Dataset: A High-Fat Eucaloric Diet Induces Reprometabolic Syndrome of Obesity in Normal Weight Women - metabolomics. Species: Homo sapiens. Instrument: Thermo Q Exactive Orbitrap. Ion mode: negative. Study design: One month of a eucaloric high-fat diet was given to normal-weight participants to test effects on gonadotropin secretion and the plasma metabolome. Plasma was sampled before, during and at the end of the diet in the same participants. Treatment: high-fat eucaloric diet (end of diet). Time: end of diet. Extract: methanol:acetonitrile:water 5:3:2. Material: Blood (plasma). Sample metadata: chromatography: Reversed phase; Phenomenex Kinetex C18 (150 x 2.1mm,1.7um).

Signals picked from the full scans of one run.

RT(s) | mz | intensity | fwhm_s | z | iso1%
111 | 128.034 | 2.3e5 | 22 | - | -
111 | 301.049 | 1.9e5 | 4 | - | -
111 | 93.000 | 1.7e5 | 7 | - | -
111 | 118.917 | 1.6e5 | 6 | - | -
111 | 184.915 | 1.4e5 | 10 | - | -
111 | 216.853 | 1.4e5 | 10 | - | -
111 | 346.050 | 1.4e5 | 5 | - | -
111 | 434.991 | 1.2e5 | 4 | - | -
111 | 365.057 | 1.1e5 | 3 | - | -
111 | 155.082 | 9.5e4 | 5 | - | -
111 | 98.043 | 8.8e4 | 4 | - | -
111 | 416.981 | 8.4e4 | 4 | - | -
111 | 131.070 | 6.9e4 | 5 | - | -
111 | 256.847 | 6.2e4 | 5 | - | -
111 | 329.234 | 5.8e4 | 3 | - | -
111 | 122.023 | 5.6e4 | 12 | - | -
111 | 136.039 | 4.6e4 | 5 | - | -
111 | 130.065 | 4.4e4 | 2 | - | -
111 | 116.079 | 4.3e4 | 10 | - | -
111 | 223.101 | 3.1e5 | 4 | - | -
111 | 71.012 | 2.4e5 | 21 | - | -
111 | 353.032 | 2.4e5 | 4 | - | -
111 | 196.901 | 6.1e4 | 6 | - | -
111 | 210.962 | 4.5e4 | 3 | - | -
111 | 195.905 | 1.9e5 | 7 | - | -
111 | 99.924 | 1.7e5 | 15 | - | -
111 | 223.046 | 8.1e4 | 4 | - | -
111 | 209.085 | 8.0e4 | 4 | - | -
111 | 272.884 | 7.8e4 | 5 | - | -
111 | 449.035 | 7.2e4 | 2 | - | -
111 | 111.044 | 5.5e4 | 6 | - | -
112 | 359.011 | 4.8e5 | 3 | 1 | 17
112 | 321.027 | 3.9e5 | 3 | - | -
112 | 343.140 | 3.2e5 | 2 | - | -
112 | 375.053 | 3.2e5 | 4 | - | -
112 | 215.165 | 3.1e5 | 4 | - | -
112 | 367.087 | 2.9e5 | 4 | - | -
112 | 101.059 | 2.8e5 | 24 | - | -
112 | 357.156 | 2.7e5 | 2 | - | -
112 | 72.008 | 2.7e5 | 23 | - | -
